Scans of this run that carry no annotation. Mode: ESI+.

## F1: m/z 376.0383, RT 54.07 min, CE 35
mass=307.917;height=999
mass=309.033;height=130

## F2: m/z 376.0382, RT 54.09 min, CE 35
mass=307.990;height=999
mass=308.994;height=119

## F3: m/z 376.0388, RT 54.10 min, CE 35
mass=307.987;height=999
mass=308.994;height=119

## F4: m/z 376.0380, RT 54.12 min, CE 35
mass=307.993;height=999
mass=308.987;height=114

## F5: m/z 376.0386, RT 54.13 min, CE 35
mass=307.983;height=999
mass=309.054;height=117

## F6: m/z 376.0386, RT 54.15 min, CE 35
mass=307.996;height=999
mass=308.976;height=109

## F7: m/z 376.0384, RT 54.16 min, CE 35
mass=307.956;height=999
mass=309.094;height=114

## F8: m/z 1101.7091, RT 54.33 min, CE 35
mass=665.312;height=999
mass=1043.420;height=426
mass=666.256;height=311
mass=1083.767;height=276
mass=1083.071;height=182
mass=647.287;height=161
mass=486.200;height=144
mass=892.388;height=135
mass=1084.712;height=135
mass=485.220;height=124
mass=816.930;height=122
mass=1044.398;height=94
mass=607.207;height=91
mass=648.378;height=80

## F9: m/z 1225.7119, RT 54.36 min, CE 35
mass=848.896;height=999
mass=850.789;height=714
mass=846.966;height=548
mass=848.062;height=512
mass=849.830;height=434
mass=846.054;height=211
mass=844.987;height=178
mass=1178.196;height=125
mass=1206.939;height=106
mass=829.357;height=94
mass=1186.836;height=91
mass=609.138;height=76
mass=1179.316;height=71
mass=1177.240;height=70

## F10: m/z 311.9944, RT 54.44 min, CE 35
mass=246.097;height=999
mass=284.000;height=869
mass=281.921;height=650
mass=269.931;height=567
mass=247.120;height=482
mass=283.091;height=466
mass=204.040;height=367
mass=248.085;height=357
mass=267.924;height=253
mass=245.289;height=245
mass=244.070;height=225
mass=269.030;height=223
mass=177.093;height=137
mass=284.972;height=123

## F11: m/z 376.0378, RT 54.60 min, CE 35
mass=307.937;height=999
mass=308.984;height=113

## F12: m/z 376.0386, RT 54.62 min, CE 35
mass=307.934;height=999
mass=308.923;height=130

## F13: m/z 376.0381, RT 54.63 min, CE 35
mass=307.977;height=999
mass=309.009;height=114

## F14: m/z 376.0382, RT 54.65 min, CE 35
mass=307.923;height=999
mass=308.932;height=121

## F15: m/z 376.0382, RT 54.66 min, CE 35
mass=307.965;height=999
mass=309.092;height=111

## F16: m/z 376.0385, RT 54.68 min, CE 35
mass=307.960;height=999
mass=308.939;height=135

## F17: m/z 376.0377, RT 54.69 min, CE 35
mass=307.963;height=999
mass=308.987;height=105

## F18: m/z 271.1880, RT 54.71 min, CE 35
mass=241.925;height=999
mass=204.137;height=672
mass=206.121;height=451
mass=205.114;height=435
mass=168.060;height=235
mass=249.301;height=234
mass=165.140;height=207
mass=242.909;height=149
mass=243.938;height=112
mass=193.166;height=108
mass=161.167;height=85
mass=140.136;height=81
mass=177.064;height=78
mass=151.998;height=73

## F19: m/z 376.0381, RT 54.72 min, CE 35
mass=307.949;height=999
mass=309.028;height=117

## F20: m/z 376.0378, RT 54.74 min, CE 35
mass=307.969;height=999
mass=308.984;height=114

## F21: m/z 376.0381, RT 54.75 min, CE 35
mass=308.000;height=999
mass=308.994;height=127

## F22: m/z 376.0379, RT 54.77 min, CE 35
mass=307.972;height=999
mass=309.007;height=116

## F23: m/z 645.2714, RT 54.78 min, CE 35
mass=613.198;height=999
mass=614.222;height=379
mass=585.196;height=307
mass=627.253;height=239
mass=569.298;height=203
mass=586.253;height=194
mass=537.254;height=114
mass=595.210;height=111
mass=628.313;height=93
mass=570.296;height=63
mass=587.283;height=54
mass=601.263;height=45
mass=596.279;height=45
mass=538.354;height=42

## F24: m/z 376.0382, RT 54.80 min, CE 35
mass=307.972;height=999
mass=309.016;height=110

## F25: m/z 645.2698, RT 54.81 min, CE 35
mass=613.218;height=999
mass=614.262;height=403
mass=585.279;height=326
mass=627.243;height=210
mass=569.259;height=206
mass=586.305;height=204
mass=537.237;height=142
mass=595.254;height=102
mass=570.296;height=97
mass=628.349;height=92
mass=587.383;height=61
mass=601.242;height=57
mass=596.241;height=40
mass=538.229;height=35

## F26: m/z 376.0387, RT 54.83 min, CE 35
mass=307.940;height=999
mass=308.997;height=114

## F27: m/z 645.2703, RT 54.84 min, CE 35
mass=613.255;height=999
mass=614.270;height=362
mass=585.269;height=298
mass=569.216;height=233
mass=627.275;height=231
mass=586.296;height=172
mass=537.271;height=133
mass=570.337;height=101
mass=595.327;height=86
mass=628.285;height=82
mass=587.340;height=73
mass=538.280;height=73
mass=539.237;height=43
mass=601.388;height=43

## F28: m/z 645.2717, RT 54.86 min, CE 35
mass=613.226;height=999
mass=614.192;height=361
mass=585.211;height=333
mass=569.223;height=238
mass=627.218;height=208
mass=537.239;height=201
mass=586.219;height=192
mass=570.261;height=104
mass=595.233;height=100
mass=628.260;height=85
mass=587.305;height=79
mass=601.355;height=64
mass=538.344;height=60
mass=596.271;height=38

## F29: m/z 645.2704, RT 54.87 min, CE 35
mass=613.252;height=999
mass=614.279;height=359
mass=585.263;height=277
mass=627.286;height=257
mass=586.275;height=242
mass=569.263;height=200
mass=537.218;height=165
mass=595.246;height=122
mass=628.335;height=82
mass=570.275;height=78
mass=538.220;height=62
mass=601.422;height=60
mass=587.332;height=55
mass=539.188;height=47

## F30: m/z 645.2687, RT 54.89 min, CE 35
mass=613.200;height=999
mass=614.310;height=456
mass=585.287;height=333
mass=569.278;height=251
mass=627.249;height=212
mass=586.253;height=199
mass=537.320;height=194
mass=595.323;height=129
mass=570.352;height=85
mass=538.366;height=82
mass=628.309;height=77
mass=587.280;height=53
mass=601.257;height=49
mass=539.264;height=45

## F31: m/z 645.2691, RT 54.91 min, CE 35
mass=613.230;height=999
mass=614.276;height=378
mass=585.241;height=311
mass=627.241;height=253
mass=586.252;height=196
mass=569.228;height=188
mass=537.215;height=153
mass=595.284;height=104
mass=570.275;height=96
mass=628.279;height=90
mass=587.166;height=64
mass=538.353;height=63
mass=601.308;height=61
mass=539.348;height=35

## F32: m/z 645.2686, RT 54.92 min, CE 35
mass=613.181;height=999
mass=614.238;height=394
mass=585.228;height=336
mass=569.217;height=231
mass=627.193;height=227
mass=586.188;height=220
mass=537.263;height=190
mass=628.313;height=132
mass=570.273;height=101
mass=595.203;height=82
mass=538.242;height=73
mass=601.216;height=64
mass=587.204;height=53
mass=602.347;height=42

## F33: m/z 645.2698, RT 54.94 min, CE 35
mass=613.236;height=999
mass=614.252;height=411
mass=585.268;height=342
mass=627.290;height=263
mass=569.254;height=239
mass=537.209;height=210
mass=586.278;height=206
mass=570.263;height=109
mass=628.356;height=107
mass=595.159;height=101
mass=601.268;height=62
mass=538.279;height=61
mass=587.350;height=53
mass=539.184;height=42

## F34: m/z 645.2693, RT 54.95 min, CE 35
mass=613.187;height=999
mass=585.211;height=329
mass=614.264;height=318
mass=569.223;height=231
mass=627.228;height=210
mass=586.250;height=195
mass=537.243;height=175
mass=628.362;height=105
mass=595.235;height=95
mass=570.275;height=91
mass=538.218;height=75
mass=601.259;height=64
mass=587.218;height=54
mass=539.275;height=48

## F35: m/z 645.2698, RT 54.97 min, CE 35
mass=613.275;height=999
mass=614.233;height=404
mass=585.265;height=355
mass=569.306;height=271
mass=627.308;height=249
mass=586.307;height=203
mass=537.232;height=196
mass=538.202;height=113
mass=628.314;height=108
mass=570.340;height=93
mass=595.251;height=83
mass=601.209;height=54
mass=587.202;height=47
mass=539.254;height=44

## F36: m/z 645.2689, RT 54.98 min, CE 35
mass=613.240;height=999
mass=585.243;height=399
mass=614.218;height=365
mass=627.247;height=260
mass=537.230;height=244
mass=569.291;height=235
mass=586.257;height=223
mass=628.307;height=116
mass=595.213;height=100
mass=538.200;height=93
mass=570.389;height=79
mass=601.255;height=61
mass=587.244;height=46
mass=539.228;height=42

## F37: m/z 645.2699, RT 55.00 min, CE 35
mass=613.216;height=999
mass=614.241;height=420
mass=585.246;height=336
mass=569.253;height=257
mass=586.212;height=237
mass=627.282;height=221
mass=537.273;height=183
mass=570.251;height=102
mass=628.254;height=98
mass=595.205;height=86
mass=538.267;height=83
mass=601.276;height=71
mass=539.213;height=41
mass=587.221;height=39

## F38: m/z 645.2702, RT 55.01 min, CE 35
mass=613.242;height=999
mass=614.263;height=376
mass=585.263;height=351
mass=569.262;height=289
mass=537.226;height=230
mass=627.256;height=216
mass=586.277;height=201
mass=628.308;height=99
mass=570.324;height=94
mass=538.263;height=83
mass=601.331;height=77
mass=595.268;height=74
mass=587.207;height=49
mass=539.296;height=29

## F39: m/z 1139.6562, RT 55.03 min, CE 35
mass=1081.562;height=999
mass=1082.578;height=643
mass=1121.617;height=365
mass=1122.553;height=227
mass=1083.513;height=79
mass=1080.892;height=55
mass=1010.473;height=52
mass=1123.681;height=33
mass=1053.538;height=32
mass=1011.553;height=31
mass=1111.595;height=25
mass=1112.729;height=21

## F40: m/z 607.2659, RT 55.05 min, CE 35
mass=395.199;height=999
mass=396.221;height=223
mass=363.210;height=99
mass=393.242;height=47
mass=575.235;height=32
mass=364.243;height=22

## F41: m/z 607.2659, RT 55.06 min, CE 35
mass=395.192;height=999
mass=396.215;height=224
mass=363.159;height=94
mass=393.198;height=47
mass=364.173;height=21

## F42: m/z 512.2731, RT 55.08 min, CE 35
mass=470.751;height=999
mass=469.776;height=780
mass=490.570;height=640
mass=471.680;height=379
mass=494.885;height=360
mass=491.766;height=346
mass=489.425;height=287
mass=500.044;height=272
mass=466.745;height=269
mass=492.916;height=249
mass=465.944;height=234
mass=498.453;height=219
mass=502.701;height=210
mass=497.511;height=207

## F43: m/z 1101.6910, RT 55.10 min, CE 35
mass=665.262;height=999
mass=1043.427;height=375
mass=647.266;height=267
mass=666.307;height=222
mass=1083.529;height=215
mass=892.422;height=131
mass=1084.671;height=129
mass=485.202;height=126
mass=486.247;height=119
mass=607.128;height=90
mass=1044.493;height=84
mass=648.416;height=60
mass=1053.642;height=59
mass=339.254;height=55

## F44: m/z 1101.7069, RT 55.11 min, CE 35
mass=665.269;height=999
mass=1043.385;height=326
mass=666.227;height=207
mass=647.253;height=201
mass=1083.566;height=191
mass=892.352;height=124
mass=485.372;height=119
mass=607.177;height=104
mass=1084.615;height=95
mass=486.284;height=80
mass=648.269;height=71
mass=1044.384;height=59
mass=891.318;height=57
mass=339.269;height=54

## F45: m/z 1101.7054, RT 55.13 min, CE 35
mass=665.254;height=999
mass=1083.487;height=355
mass=1043.472;height=319
mass=666.341;height=274
mass=647.266;height=182
mass=485.297;height=136
mass=892.396;height=122
mass=607.344;height=85
mass=1084.614;height=76
mass=486.314;height=73
mass=648.374;height=73
mass=1054.145;height=65
mass=1044.425;height=61
mass=1055.256;height=55

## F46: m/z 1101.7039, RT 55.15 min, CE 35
mass=665.258;height=999
mass=1043.413;height=301
mass=1083.654;height=259
mass=666.277;height=229
mass=647.212;height=168
mass=892.390;height=139
mass=485.276;height=106
mass=486.259;height=99
mass=1084.624;height=87
mass=1044.563;height=73
mass=1082.982;height=71
mass=607.273;height=67
mass=339.273;height=67
mass=1054.049;height=63

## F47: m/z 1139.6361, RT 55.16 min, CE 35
mass=1081.543;height=999
mass=1082.599;height=593
mass=1121.596;height=437
mass=1122.648;height=245
mass=1083.573;height=62
mass=1053.598;height=46
mass=1092.234;height=46
mass=1111.610;height=44
mass=1114.967;height=32
mass=1010.588;height=29
mass=1054.644;height=28
mass=1093.235;height=28
mass=1119.265;height=28
mass=1116.470;height=27

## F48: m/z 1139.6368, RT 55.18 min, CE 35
mass=1081.607;height=999
mass=1082.650;height=608
mass=1121.640;height=403
mass=1122.599;height=264
mass=1080.950;height=62
mass=1053.483;height=48
mass=1120.944;height=46
mass=1092.755;height=44
mass=1092.021;height=43
mass=1083.794;height=39
mass=1093.716;height=37
mass=1010.444;height=37
mass=1116.359;height=37
mass=1119.599;height=37

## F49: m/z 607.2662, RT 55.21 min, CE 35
mass=395.174;height=999
mass=396.196;height=222
mass=363.197;height=84
mass=364.199;height=28
mass=575.158;height=28
mass=561.942;height=23
mass=593.298;height=22

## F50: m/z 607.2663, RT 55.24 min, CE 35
mass=395.186;height=999
mass=396.236;height=237
mass=363.166;height=101
mass=561.830;height=29
mass=575.302;height=23
mass=393.207;height=22

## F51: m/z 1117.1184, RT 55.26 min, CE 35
mass=1073.755;height=999
mass=1070.857;height=990
mass=1069.806;height=686
mass=1071.656;height=567
mass=1093.316;height=543
mass=1068.505;height=523
mass=1092.545;height=452
mass=1091.573;height=409
mass=1093.963;height=370
mass=1072.700;height=292
mass=1027.784;height=278
mass=1097.884;height=278
mass=1085.329;height=272
mass=1049.772;height=262

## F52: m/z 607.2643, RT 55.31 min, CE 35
mass=395.142;height=999
mass=396.194;height=236
mass=363.146;height=88
mass=393.186;height=25
mass=364.152;height=23
mass=575.188;height=21

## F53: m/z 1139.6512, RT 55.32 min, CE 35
mass=1081.586;height=999
mass=1082.555;height=613
mass=1121.624;height=412
mass=1122.613;height=265
mass=1092.730;height=57
mass=1091.839;height=43
mass=1093.694;height=42
mass=1114.443;height=41
mass=1010.488;height=41
mass=1115.438;height=39
mass=1090.898;height=37
mass=1053.456;height=37
mass=1116.426;height=31
mass=1111.622;height=31

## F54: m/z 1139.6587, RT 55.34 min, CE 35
mass=1081.609;height=999
mass=1082.630;height=566
mass=1121.599;height=407
mass=1122.567;height=229
mass=1010.554;height=48
mass=1092.737;height=39
mass=1093.757;height=36
mass=1091.014;height=33
mass=1091.882;height=32
mass=1116.404;height=29
mass=1114.151;height=29
mass=1053.597;height=27
mass=1054.692;height=26
mass=1083.552;height=25

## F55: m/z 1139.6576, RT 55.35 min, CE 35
mass=1081.587;height=999
mass=1082.575;height=603
mass=1121.597;height=407
mass=1122.582;height=267
mass=1010.506;height=48
mass=1092.570;height=48
mass=1091.456;height=37
mass=1093.575;height=37
mass=1083.659;height=36
mass=1053.461;height=35
mass=1111.593;height=32
mass=1054.596;height=31
mass=1114.937;height=30
mass=1112.603;height=28

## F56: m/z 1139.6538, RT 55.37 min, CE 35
mass=1081.641;height=999
mass=1082.609;height=581
mass=1121.594;height=391
mass=1122.644;height=237
mass=1010.512;height=47
mass=1111.671;height=32
mass=1054.564;height=29
mass=1093.574;height=28
mass=1053.589;height=27
mass=1115.224;height=25
mass=1011.589;height=25
mass=1092.412;height=22

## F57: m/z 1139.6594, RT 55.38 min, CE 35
mass=1081.634;height=999
mass=1082.625;height=600
mass=1121.669;height=425
mass=1122.629;height=243
mass=1010.507;height=47
mass=1011.506;height=32
mass=1053.663;height=28
mass=1083.631;height=28
mass=1111.517;height=27
mass=1112.628;height=22

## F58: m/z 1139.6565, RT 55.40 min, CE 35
mass=1081.626;height=999
mass=1082.581;height=642
mass=1121.621;height=423
mass=1122.630;height=288
mass=1010.566;height=59
mass=1111.534;height=33
mass=1053.517;height=30
mass=1083.622;height=30
mass=1011.550;height=27
mass=914.540;height=22

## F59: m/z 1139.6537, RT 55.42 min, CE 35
mass=1081.575;height=999
mass=1082.609;height=607
mass=1121.611;height=384
mass=1122.604;height=238
mass=1010.473;height=52
mass=1083.726;height=32
mass=1053.602;height=29
mass=1011.474;height=24
mass=1054.646;height=22
mass=1111.757;height=22

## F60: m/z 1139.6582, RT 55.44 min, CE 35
mass=1081.544;height=999
mass=1082.593;height=724
mass=1121.582;height=424
mass=1122.618;height=270
mass=1083.551;height=60
mass=1111.511;height=53
mass=1010.703;height=40
mass=1123.510;height=32
mass=1053.608;height=28
mass=1054.562;height=26

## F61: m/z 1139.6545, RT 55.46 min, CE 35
mass=1081.637;height=999
mass=1082.604;height=612
mass=1121.661;height=407
mass=1122.653;height=266
mass=1083.526;height=51
mass=1053.633;height=41
mass=1010.533;height=37
mass=1111.611;height=31
mass=1054.621;height=24

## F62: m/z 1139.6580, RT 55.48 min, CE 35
mass=1081.589;height=999
mass=1082.627;height=616
mass=1121.657;height=362
mass=1122.616;height=248
mass=1011.546;height=36
mass=1010.493;height=33
mass=1083.454;height=28
mass=1111.567;height=28
mass=1053.678;height=21

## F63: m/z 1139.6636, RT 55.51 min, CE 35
mass=1081.541;height=999
mass=1082.570;height=635
mass=1121.622;height=402
mass=1122.589;height=259
mass=1083.606;height=54
mass=1010.470;height=45
mass=1053.479;height=36
mass=1054.608;height=36
mass=1011.487;height=33
mass=1123.599;height=29
mass=1111.676;height=27
mass=1114.182;height=21

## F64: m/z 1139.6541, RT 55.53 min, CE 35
mass=1081.588;height=999
mass=1082.557;height=599
mass=1121.632;height=381
mass=1122.608;height=270
mass=1083.475;height=56
mass=1011.650;height=35
mass=1111.638;height=28
mass=1053.571;height=25
mass=1010.471;height=25
mass=1123.699;height=23
mass=1054.594;height=21

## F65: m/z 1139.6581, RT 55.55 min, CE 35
mass=1081.543;height=999
mass=1082.581;height=549
mass=1121.613;height=396
mass=1122.579;height=245
mass=1083.533;height=91
mass=1010.448;height=35
mass=1053.560;height=31
mass=1123.514;height=29
mass=1112.722;height=26
mass=1011.606;height=24
mass=1114.472;height=23

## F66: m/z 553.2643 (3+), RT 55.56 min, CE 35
mass=690.559;height=999
mass=676.474;height=354
mass=631.832;height=342
mass=541.699;height=337
mass=575.473;height=333
mass=632.570;height=295
mass=533.413;height=282
mass=733.088;height=218
mass=747.071;height=214
mass=691.516;height=212
mass=425.854;height=188
mass=701.620;height=180
mass=457.065;height=165
mass=542.491;height=156

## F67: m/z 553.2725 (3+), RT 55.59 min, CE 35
mass=690.576;height=999
mass=632.059;height=593
mass=575.509;height=374
mass=701.594;height=332
mass=542.019;height=321
mass=533.634;height=283
mass=733.128;height=271
mass=682.048;height=253
mass=676.335;height=229
mass=541.377;height=208
mass=425.715;height=198
mass=621.859;height=194
mass=529.065;height=181
mass=527.651;height=175

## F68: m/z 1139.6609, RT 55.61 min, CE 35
mass=1081.585;height=999
mass=1082.592;height=667
mass=1121.621;height=445
mass=1122.649;height=260
mass=1083.528;height=66
mass=1010.489;height=44
mass=1123.734;height=35
mass=1111.727;height=30
mass=1053.598;height=27
mass=1011.585;height=23

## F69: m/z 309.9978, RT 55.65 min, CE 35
mass=282.014;height=999
mass=246.041;height=588
mass=267.976;height=373
mass=244.054;height=335
mass=245.073;height=240
mass=204.012;height=222
mass=247.140;height=175
mass=281.159;height=170
mass=202.057;height=146
mass=283.083;height=144
mass=209.220;height=98
mass=267.232;height=93
mass=210.241;height=71
mass=176.967;height=65

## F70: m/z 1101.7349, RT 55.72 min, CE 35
mass=665.298;height=999
mass=1043.459;height=339
mass=666.245;height=329
mass=1083.564;height=205
mass=647.154;height=200
mass=1044.237;height=191
mass=1084.549;height=160
mass=892.332;height=140
mass=485.286;height=128
mass=486.326;height=104
mass=607.362;height=78
mass=648.237;height=75
mass=891.461;height=56
mass=745.320;height=52

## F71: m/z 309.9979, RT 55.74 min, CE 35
mass=281.977;height=999
mass=246.089;height=658
mass=267.919;height=449
mass=244.112;height=352
mass=245.183;height=237
mass=247.161;height=211
mass=204.027;height=211
mass=283.141;height=128
mass=202.086;height=122
mass=177.050;height=112
mass=281.063;height=112
mass=209.146;height=84
mass=203.111;height=66
mass=267.139;height=64

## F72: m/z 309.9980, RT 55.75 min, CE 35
mass=282.005;height=999
mass=246.083;height=771
mass=267.929;height=508
mass=244.064;height=422
mass=204.040;height=261
mass=245.128;height=258
mass=281.121;height=236
mass=247.046;height=190
mass=202.068;height=178
mass=209.069;height=114
mass=282.988;height=89
mass=208.024;height=84
mass=177.160;height=81
mass=267.057;height=78

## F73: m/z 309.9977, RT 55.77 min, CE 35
mass=281.992;height=999
mass=246.085;height=732
mass=244.058;height=623
mass=267.926;height=423
mass=245.115;height=290
mass=279.962;height=228
mass=204.058;height=225
mass=202.061;height=212
mass=247.083;height=193
mass=280.991;height=137
mass=283.083;height=120
mass=209.137;height=101
mass=208.158;height=95
mass=177.158;height=86

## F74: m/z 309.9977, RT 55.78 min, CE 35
mass=281.968;height=999
mass=246.081;height=745
mass=244.042;height=400
mass=267.962;height=375
mass=245.066;height=259
mass=204.027;height=212
mass=247.181;height=199
mass=201.986;height=165
mass=281.036;height=145
mass=209.256;height=109
mass=267.099;height=93
mass=283.038;height=93
mass=177.155;height=69
mass=208.157;height=64

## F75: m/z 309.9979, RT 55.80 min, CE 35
mass=281.997;height=999
mass=245.997;height=679
mass=244.017;height=562
mass=267.954;height=424
mass=279.956;height=272
mass=245.040;height=260
mass=202.015;height=237
mass=204.004;height=210
mass=247.066;height=168
mass=209.121;height=129
mass=280.982;height=125
mass=283.021;height=112
mass=265.919;height=105
mass=177.079;height=84

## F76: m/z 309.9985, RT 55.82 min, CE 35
mass=281.967;height=999
mass=246.101;height=604
mass=244.065;height=473
mass=268.003;height=443
mass=204.086;height=276
mass=245.147;height=258
mass=247.092;height=174
mass=279.970;height=168
mass=202.128;height=164
mass=280.956;height=132
mass=209.110;height=131
mass=283.059;height=102
mass=177.093;height=82
mass=265.950;height=73

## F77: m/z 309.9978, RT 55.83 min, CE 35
mass=282.011;height=999
mass=246.035;height=649
mass=267.966;height=409
mass=244.007;height=358
mass=245.045;height=223
mass=204.005;height=213
mass=247.082;height=166
mass=201.984;height=165
mass=280.012;height=130
mass=281.053;height=118
mass=209.124;height=104
mass=283.121;height=97
mass=208.135;height=74
mass=177.038;height=70

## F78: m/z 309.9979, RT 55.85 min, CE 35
mass=282.016;height=999
mass=246.082;height=722
mass=268.031;height=431
mass=244.077;height=416
mass=204.041;height=228
mass=245.051;height=226
mass=281.260;height=213
mass=247.180;height=191
mass=202.024;height=150
mass=283.089;height=141
mass=209.138;height=81
mass=177.109;height=67
mass=240.070;height=59
mass=208.035;height=58

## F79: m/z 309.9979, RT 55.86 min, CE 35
mass=282.011;height=999
mass=246.086;height=639
mass=267.914;height=472
mass=244.110;height=358
mass=245.189;height=250
mass=204.014;height=221
mass=247.170;height=169
mass=281.225;height=168
mass=202.139;height=136
mass=209.191;height=81
mass=283.071;height=74
mass=177.129;height=64
mass=208.155;height=53
mass=203.157;height=52

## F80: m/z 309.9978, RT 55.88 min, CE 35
mass=282.022;height=999
mass=246.026;height=677
mass=267.970;height=378
mass=244.049;height=336
mass=245.059;height=214
mass=204.022;height=198
mass=247.067;height=192
mass=202.118;height=159
mass=281.066;height=136
mass=283.066;height=131
mass=208.200;height=87
mass=209.102;height=84
mass=267.081;height=70
mass=211.269;height=65

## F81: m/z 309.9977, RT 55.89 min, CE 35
mass=282.116;height=999
mass=246.007;height=713
mass=267.977;height=465
mass=243.987;height=341
mass=203.959;height=285
mass=244.998;height=211
mass=247.088;height=188
mass=283.106;height=165
mass=202.091;height=152
mass=281.136;height=152
mass=209.235;height=92
mass=177.113;height=86
mass=267.271;height=55
mass=210.105;height=45

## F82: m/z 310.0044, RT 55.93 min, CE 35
mass=281.973;height=999
mass=246.055;height=725
mass=268.027;height=378
mass=244.070;height=354
mass=204.018;height=267
mass=245.027;height=238
mass=247.058;height=194
mass=202.091;height=158
mass=283.026;height=132
mass=280.966;height=122
mass=209.053;height=101
mass=177.103;height=83
mass=267.150;height=77
mass=175.074;height=63

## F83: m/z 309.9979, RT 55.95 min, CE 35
mass=282.034;height=999
mass=246.025;height=582
mass=268.061;height=322
mass=244.094;height=309
mass=203.992;height=193
mass=245.135;height=174
mass=281.099;height=158
mass=247.108;height=130
mass=202.130;height=116
mass=283.110;height=103
mass=177.024;height=84
mass=209.209;height=82
mass=267.241;height=75
mass=208.145;height=58

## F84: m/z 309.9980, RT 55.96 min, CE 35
mass=282.014;height=999
mass=246.079;height=600
mass=244.020;height=424
mass=267.886;height=417
mass=245.086;height=282
mass=204.063;height=236
mass=247.126;height=183
mass=280.986;height=145
mass=202.029;height=137
mass=209.099;height=117
mass=283.107;height=93
mass=208.108;height=72
mass=177.021;height=70
mass=175.105;height=70

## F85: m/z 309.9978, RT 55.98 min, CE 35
mass=282.015;height=999
mass=246.072;height=699
mass=267.953;height=432
mass=244.043;height=390
mass=245.096;height=242
mass=204.112;height=216
mass=247.153;height=179
mass=281.013;height=128
mass=201.982;height=125
mass=209.071;height=98
mass=283.066;height=96
mass=208.122;height=75
mass=177.085;height=72
mass=175.054;height=61

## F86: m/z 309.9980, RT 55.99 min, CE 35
mass=282.014;height=999
mass=246.009;height=714
mass=244.043;height=396
mass=268.061;height=386
mass=245.019;height=234
mass=204.035;height=232
mass=247.077;height=168
mass=209.142;height=139
mass=202.044;height=130
mass=281.078;height=129
mass=283.060;height=121
mass=266.970;height=78
mass=208.153;height=77
mass=177.134;height=74

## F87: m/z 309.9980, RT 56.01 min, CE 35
mass=282.040;height=999
mass=246.041;height=630
mass=244.041;height=396
mass=267.955;height=351
mass=245.005;height=224
mass=204.010;height=196
mass=247.061;height=191
mass=281.191;height=156
mass=283.119;height=108
mass=201.988;height=105
mass=209.085;height=91
mass=177.102;height=84
mass=208.043;height=60
mass=224.950;height=53

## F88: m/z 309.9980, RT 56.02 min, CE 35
mass=282.082;height=999
mass=246.175;height=779
mass=267.841;height=447
mass=244.069;height=406
mass=204.011;height=234
mass=245.068;height=208
mass=247.094;height=203
mass=202.065;height=166
mass=281.045;height=125
mass=283.026;height=108
mass=209.170;height=105
mass=177.122;height=88
mass=208.065;height=67
mass=175.077;height=60

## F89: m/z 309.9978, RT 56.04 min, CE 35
mass=282.008;height=999
mass=246.069;height=729
mass=267.903;height=441
mass=244.009;height=348
mass=245.120;height=240
mass=204.012;height=207
mass=247.096;height=189
mass=202.051;height=149
mass=283.074;height=121
mass=280.980;height=97
mass=209.095;height=72
mass=175.093;height=67
mass=177.147;height=62
mass=208.143;height=58

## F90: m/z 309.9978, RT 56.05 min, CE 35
mass=282.013;height=999
mass=246.034;height=763
mass=268.014;height=492
mass=244.131;height=282
mass=245.076;height=259
mass=247.132;height=250
mass=204.096;height=246
mass=281.192;height=238
mass=202.023;height=145
mass=209.043;height=139
mass=267.178;height=118
mass=283.104;height=116
mass=177.052;height=78
mass=210.166;height=77

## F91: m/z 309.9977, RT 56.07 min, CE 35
mass=281.983;height=999
mass=246.068;height=596
mass=267.900;height=388
mass=244.051;height=307
mass=204.082;height=210
mass=245.098;height=205
mass=247.117;height=167
mass=202.129;height=122
mass=280.995;height=113
mass=282.981;height=100
mass=209.116;height=84
mass=177.042;height=61
mass=279.963;height=61
mass=175.113;height=58

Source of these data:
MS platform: LTQ-FT (Thermo Fisher Scientific)
This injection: blank or medium control
Dataset: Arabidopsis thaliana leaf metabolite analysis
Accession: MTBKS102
